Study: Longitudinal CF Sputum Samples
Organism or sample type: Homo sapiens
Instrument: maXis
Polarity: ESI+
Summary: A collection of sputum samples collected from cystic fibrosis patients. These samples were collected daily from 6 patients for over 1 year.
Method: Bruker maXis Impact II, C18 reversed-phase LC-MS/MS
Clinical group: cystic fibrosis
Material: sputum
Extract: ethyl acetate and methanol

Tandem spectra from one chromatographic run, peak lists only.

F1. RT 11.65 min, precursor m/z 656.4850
<peaks>
- 95.085: 4.5
- 135.000: 4.3
- 171.011: 6.2
- 179.105: 4.9
- 209.085: 5.0
- 223.057: 7.8
- 223.101: 4.9
- 251.085: 5.6
- 255.082: 4.2
- 256.103: 4.7
- 264.124: 9.4
- 265.126: 7.0
- 267.095: 4.3
- 269.113: 5.7
- 282.136: 5.2
- 416.243: 7.4
- 432.229: 5.9
- 544.357: 24.6
- 545.357: 10.6
- 546.379: 11.7
- 547.393: 5.1
- 656.483: 100.0
</peaks>

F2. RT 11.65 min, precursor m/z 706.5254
<peaks>
- 184.071: 5.4
- 235.127: 4.3
- 243.125: 5.1
- 288.122: 4.4
- 292.192: 4.1
- 300.059: 5.4
- 313.210: 4.1
- 380.199: 7.2
- 390.262: 4.2
- 392.273: 5.5
- 397.270: 6.4
- 408.211: 4.5
- 436.261: 8.8
- 438.270: 4.4
- 446.268: 4.1
- 492.326: 8.4
- 492.369: 5.1
- 548.389: 12.0
- 550.406: 10.3
- 594.399: 13.0
- 604.460: 5.6
- 706.523: 100.0
</peaks>

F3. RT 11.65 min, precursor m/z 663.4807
<peaks>
- 184.029: 5.1
- 225.064: 5.3
- 227.094: 4.8
- 248.122: 6.4
- 255.227: 5.2
- 265.103: 4.9
- 280.202: 6.0
- 286.026: 8.2
- 311.145: 6.3
- 311.298: 21.8
- 359.026: 5.2
- 391.207: 4.9
- 404.303: 5.0
- 420.301: 5.5
- 487.156: 5.2
- 501.383: 4.9
- 551.358: 8.0
- 568.433: 5.9
- 659.489: 8.9
- 660.507: 18.0
- 661.471: 29.6
- 663.476: 100.0
</peaks>

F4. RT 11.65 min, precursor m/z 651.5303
<peaks>
- 153.006: 6.1
- 161.115: 6.1
- 175.094: 7.3
- 190.092: 6.3
- 190.122: 17.9
- 195.066: 7.5
- 216.101: 16.5
- 234.111: 7.9
- 235.127: 6.8
- 236.126: 9.1
- 238.144: 9.0
- 244.095: 7.9
- 261.190: 8.1
- 262.108: 100.0
- 263.105: 9.7
- 264.122: 24.6
- 280.118: 26.7
- 282.137: 46.8
- 282.179: 6.1
- 482.394: 7.9
- 575.004: 6.2
- 648.445: 6.1
</peaks>

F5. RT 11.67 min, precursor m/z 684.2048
<peaks>
- 167.055: 31.6
- 221.083: 14.3
- 225.044: 41.0
- 239.095: 50.7
- 241.091: 13.5
- 281.051: 10.3
- 285.011: 12.6
- 299.063: 34.8
- 341.021: 28.6
- 342.022: 12.0
- 355.070: 71.1
- 356.072: 26.7
- 357.067: 13.3
- 359.028: 100.0
- 360.029: 45.4
- 361.025: 19.1
- 400.986: 12.1
- 418.996: 12.9
- 429.091: 81.1
- 430.089: 28.0
- 431.088: 26.9
- 489.051: 13.3
</peaks>

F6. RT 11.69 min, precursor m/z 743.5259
<peaks>
- 117.086: 7.2
- 121.095: 7.5
- 153.105: 6.9
- 184.077: 43.3
- 185.073: 10.3
- 264.159: 11.9
- 265.252: 7.4
- 295.086: 8.3
- 308.153: 14.8
- 309.140: 6.1
- 341.221: 6.2
- 385.187: 7.4
- 554.402: 6.1
- 575.421: 11.1
- 576.429: 11.0
- 703.508: 9.2
- 709.373: 16.6
- 739.490: 55.8
- 739.579: 8.1
- 740.492: 100.0
- 741.503: 47.9
- 743.522: 46.2
</peaks>

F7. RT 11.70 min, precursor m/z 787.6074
<peaks>
- 146.981: 5.3
- 184.073: 100.0
- 185.074: 5.6
- 399.337: 4.5
- 709.383: 43.1
- 710.386: 5.0
- 784.578: 13.8
- 785.558: 9.7
- 787.599: 4.3
</peaks>

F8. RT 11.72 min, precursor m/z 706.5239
<peaks>
- 177.088: 100.0
- 184.075: 12.1
- 194.129: 11.0
- 243.101: 9.3
- 249.148: 11.6
- 265.176: 57.4
- 266.168: 9.2
- 282.213: 9.6
- 299.057: 11.1
- 336.228: 9.0
- 337.233: 55.4
- 353.270: 11.9
- 425.314: 14.3
- 426.322: 10.0
- 474.317: 13.0
- 476.347: 8.7
- 498.387: 9.3
- 550.402: 9.6
- 594.397: 19.7
- 595.407: 9.2
- 703.517: 11.2
- 706.528: 36.2
</peaks>

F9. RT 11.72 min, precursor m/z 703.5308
<peaks>
- 110.060: 8.9
- 177.087: 100.0
- 184.070: 17.0
- 187.032: 8.4
- 193.121: 11.2
- 208.177: 8.4
- 249.146: 7.7
- 262.082: 8.4
- 265.177: 76.4
- 265.246: 9.5
- 266.175: 16.5
- 337.234: 70.8
- 338.251: 7.9
- 355.243: 9.4
- 425.317: 18.0
- 426.325: 9.5
- 439.297: 7.5
- 497.378: 10.9
- 550.401: 16.3
- 594.382: 23.1
- 701.431: 13.8
- 703.527: 12.1
</peaks>

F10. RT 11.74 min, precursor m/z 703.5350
<peaks>
- 177.088: 100.0
- 178.092: 10.3
- 184.072: 5.0
- 193.120: 15.0
- 265.179: 64.8
- 266.179: 10.8
- 337.235: 47.8
- 338.238: 11.2
- 425.318: 9.0
- 497.376: 16.0
- 594.407: 6.0
- 701.420: 7.5
- 701.478: 4.2
</peaks>

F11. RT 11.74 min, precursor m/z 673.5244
<peaks>
- 177.088: 100.0
- 178.087: 4.2
- 193.120: 14.4
- 209.151: 4.3
- 265.178: 25.4
- 337.234: 50.1
- 338.236: 7.6
- 340.226: 5.5
- 354.266: 4.8
- 425.323: 8.9
- 497.375: 11.6
- 498.386: 10.6
- 670.511: 6.3
- 671.528: 7.3
</peaks>

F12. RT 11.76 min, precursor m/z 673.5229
<peaks>
- 177.089: 100.0
- 178.094: 6.9
- 193.121: 22.8
- 265.179: 22.1
- 337.234: 57.3
- 338.235: 8.6
- 497.379: 9.2
</peaks>

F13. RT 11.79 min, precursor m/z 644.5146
<peaks>
- 152.924: 9.1
- 177.089: 100.0
- 177.144: 10.5
- 178.095: 13.5
- 179.110: 11.6
- 193.119: 40.1
- 194.125: 16.4
- 207.127: 12.5
- 289.100: 9.9
- 337.237: 32.8
- 338.244: 20.4
- 347.184: 15.4
- 353.274: 19.8
- 385.235: 16.7
- 409.293: 9.7
- 441.292: 42.1
- 442.304: 10.6
- 497.383: 28.6
- 500.384: 9.9
- 511.252: 9.7
- 536.358: 9.5
- 591.403: 17.3
</peaks>

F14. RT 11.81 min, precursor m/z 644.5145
<peaks>
- 147.117: 17.1
- 150.074: 6.9
- 171.017: 8.0
- 172.015: 9.4
- 177.089: 95.8
- 178.096: 20.4
- 189.163: 12.7
- 193.118: 81.8
- 194.112: 11.5
- 229.005: 10.4
- 265.176: 12.1
- 291.114: 6.5
- 337.235: 100.0
- 338.232: 12.6
- 347.179: 23.6
- 353.270: 15.5
- 355.237: 10.2
- 409.284: 11.8
- 441.295: 28.9
- 497.378: 54.4
- 498.380: 12.6
- 591.400: 8.5
</peaks>

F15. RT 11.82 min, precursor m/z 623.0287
<peaks>
- 123.081: 32.0
- 147.010: 29.5
- 287.948: 27.9
- 311.947: 29.5
- 331.963: 30.3
- 332.995: 24.2
- 393.976: 59.8
- 400.973: 29.1
- 416.954: 44.3
- 475.982: 44.3
- 540.003: 100.0
</peaks>

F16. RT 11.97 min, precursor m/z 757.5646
<peaks>
- 146.981: 19.3
- 184.075: 100.0
- 223.064: 7.7
- 299.062: 8.5
- 355.072: 13.1
- 551.506: 11.1
- 573.485: 13.8
- 574.493: 4.2
- 697.477: 13.1
- 698.479: 4.8
- 712.383: 7.1
- 713.393: 4.4
- 757.569: 74.0
</peaks>

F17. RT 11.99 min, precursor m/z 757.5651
<peaks>
- 146.981: 8.7
- 184.074: 85.4
- 185.073: 3.5
- 223.065: 13.1
- 299.057: 9.9
- 355.070: 19.8
- 371.103: 5.8
- 429.087: 4.6
- 551.503: 6.2
- 552.517: 3.5
- 573.487: 11.4
- 574.482: 4.1
- 645.454: 6.0
- 697.474: 13.6
- 698.480: 7.3
- 712.382: 4.2
- 713.384: 9.0
- 757.566: 100.0
</peaks>

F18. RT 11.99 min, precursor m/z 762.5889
<peaks>
- 184.075: 100.0
- 185.076: 4.9
- 223.066: 10.1
- 225.047: 5.8
- 285.007: 4.1
- 299.064: 11.8
- 301.065: 4.4
- 355.070: 22.6
- 356.067: 6.1
- 357.068: 8.1
- 371.104: 7.8
- 429.089: 6.1
- 758.573: 9.5
- 759.586: 5.8
- 760.590: 9.4
- 762.583: 11.0
</peaks>

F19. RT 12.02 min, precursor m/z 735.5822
<peaks>
- 184.074: 100.0
- 185.078: 7.3
- 279.132: 5.8
- 391.257: 30.9
- 392.261: 6.4
- 409.270: 6.5
- 521.393: 13.9
- 522.400: 5.5
- 651.532: 4.0
- 735.579: 10.7
</peaks>

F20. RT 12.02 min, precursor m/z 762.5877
<peaks>
- 184.073: 100.0
- 185.075: 10.1
- 223.062: 7.2
- 225.045: 4.1
- 299.060: 11.3
- 355.068: 13.2
- 356.069: 6.7
- 357.068: 7.4
- 371.099: 5.5
- 758.568: 6.2
- 759.581: 6.3
- 760.583: 8.5
- 762.586: 13.2
</peaks>

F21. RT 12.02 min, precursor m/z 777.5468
<peaks>
- 175.129: 8.4
- 214.177: 6.7
- 244.979: 6.7
- 255.232: 7.8
- 267.093: 7.0
- 283.166: 6.9
- 285.095: 7.2
- 313.173: 7.6
- 430.089: 9.8
- 510.358: 7.1
- 516.404: 6.8
- 521.385: 7.1
- 639.558: 7.4
- 658.445: 7.5
- 663.403: 10.3
- 715.513: 7.5
- 721.477: 7.5
- 723.487: 10.5
- 735.596: 12.7
- 774.544: 15.8
- 775.531: 52.0
- 777.550: 100.0
</peaks>

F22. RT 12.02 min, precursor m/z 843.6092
<peaks>
- 103.018: 10.0
- 146.982: 6.2
- 166.094: 6.6
- 236.092: 7.4
- 265.170: 9.0
- 291.216: 9.5
- 323.113: 7.2
- 331.191: 6.2
- 410.290: 6.0
- 427.267: 6.0
- 440.268: 6.2
- 658.522: 8.0
- 675.386: 9.3
- 723.513: 9.9
- 724.503: 7.4
- 739.584: 6.5
- 756.558: 10.9
- 762.597: 18.6
- 776.545: 7.4
- 782.535: 10.3
- 800.580: 6.1
- 843.615: 100.0
</peaks>

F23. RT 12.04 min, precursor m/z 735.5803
<peaks>
- 184.074: 100.0
- 185.075: 5.3
- 279.132: 4.6
- 391.260: 17.8
- 392.263: 5.2
- 409.268: 7.1
- 521.394: 10.5
- 522.397: 4.0
- 735.575: 9.0
</peaks>

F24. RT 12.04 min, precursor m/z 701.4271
<peaks>
- 149.132: 4.1
- 165.120: 4.8
- 181.076: 5.2
- 193.126: 4.6
- 212.064: 4.8
- 238.982: 4.7
- 299.058: 5.4
- 313.154: 5.5
- 335.223: 5.7
- 337.267: 5.8
- 355.066: 6.8
- 357.071: 5.8
- 360.036: 4.4
- 371.118: 6.7
- 429.090: 6.7
- 439.223: 4.9
- 595.413: 4.0
- 645.366: 100.0
- 646.370: 47.1
- 647.369: 13.1
- 699.463: 16.2
</peaks>

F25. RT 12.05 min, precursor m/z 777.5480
<peaks>
- 120.968: 6.0
- 146.980: 8.6
- 149.048: 7.6
- 196.108: 5.9
- 221.095: 6.4
- 265.043: 11.0
- 265.070: 6.7
- 267.079: 10.8
- 344.168: 8.3
- 355.170: 7.0
- 379.167: 9.7
- 521.384: 8.6
- 577.533: 11.6
- 591.362: 6.8
- 599.495: 6.3
- 665.417: 12.9
- 717.521: 7.6
- 723.494: 7.8
- 732.485: 11.1
- 746.588: 6.2
- 775.535: 52.1
- 777.545: 100.0
</peaks>

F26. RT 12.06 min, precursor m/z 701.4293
<peaks>
- 299.068: 7.9
- 356.068: 4.7
- 625.389: 5.8
- 645.365: 100.0
- 646.379: 26.8
- 647.371: 10.5
- 699.461: 6.1
</peaks>

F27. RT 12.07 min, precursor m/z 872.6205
<peaks>
- 115.112: 7.5
- 117.951: 6.4
- 173.154: 8.4
- 233.173: 9.5
- 290.163: 7.0
- 339.044: 7.8
- 379.191: 8.0
- 380.184: 6.6
- 399.094: 6.4
- 437.245: 7.2
- 463.352: 8.8
- 589.464: 7.3
- 597.244: 7.0
- 750.486: 8.0
- 750.528: 7.0
- 756.555: 15.6
- 785.680: 6.8
- 806.585: 6.6
- 808.583: 6.7
- 837.620: 6.4
- 870.608: 24.1
- 872.617: 100.0
</peaks>

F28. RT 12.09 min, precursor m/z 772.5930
<peaks>
- 184.074: 100.0
- 203.068: 9.8
- 221.080: 25.0
- 240.108: 9.2
- 255.119: 9.7
- 267.085: 91.5
- 283.086: 9.9
- 285.096: 61.0
- 286.097: 17.4
- 287.100: 9.8
- 295.151: 19.2
- 314.178: 9.0
- 327.142: 10.4
- 339.142: 9.5
- 341.157: 38.0
- 377.198: 9.4
- 397.222: 10.2
- 451.244: 9.1
- 453.282: 11.1
- 583.418: 10.6
- 584.416: 10.3
- 772.598: 9.0
</peaks>

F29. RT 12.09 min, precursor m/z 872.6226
<peaks>
- 115.075: 7.2
- 167.067: 7.4
- 184.073: 11.9
- 191.125: 7.6
- 229.146: 6.4
- 231.188: 6.8
- 295.064: 8.1
- 301.217: 7.6
- 325.061: 6.8
- 325.122: 10.1
- 347.278: 6.4
- 371.244: 6.5
- 380.177: 9.6
- 384.166: 7.4
- 399.201: 7.3
- 433.249: 6.6
- 782.571: 7.0
- 806.680: 6.9
- 808.571: 7.7
- 870.123: 9.6
- 870.610: 38.5
- 872.620: 100.0
</peaks>

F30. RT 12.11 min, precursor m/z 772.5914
<peaks>
- 124.999: 9.6
- 165.132: 7.1
- 184.076: 54.4
- 185.076: 29.9
- 221.092: 11.2
- 222.084: 7.8
- 239.088: 6.7
- 245.079: 6.3
- 264.102: 6.4
- 265.071: 14.8
- 267.087: 62.2
- 283.088: 9.7
- 285.097: 100.0
- 302.096: 8.4
- 303.111: 6.3
- 336.154: 6.5
- 340.165: 8.1
- 341.160: 29.1
- 697.477: 10.9
- 770.509: 7.3
- 770.567: 8.2
- 770.609: 7.8
</peaks>
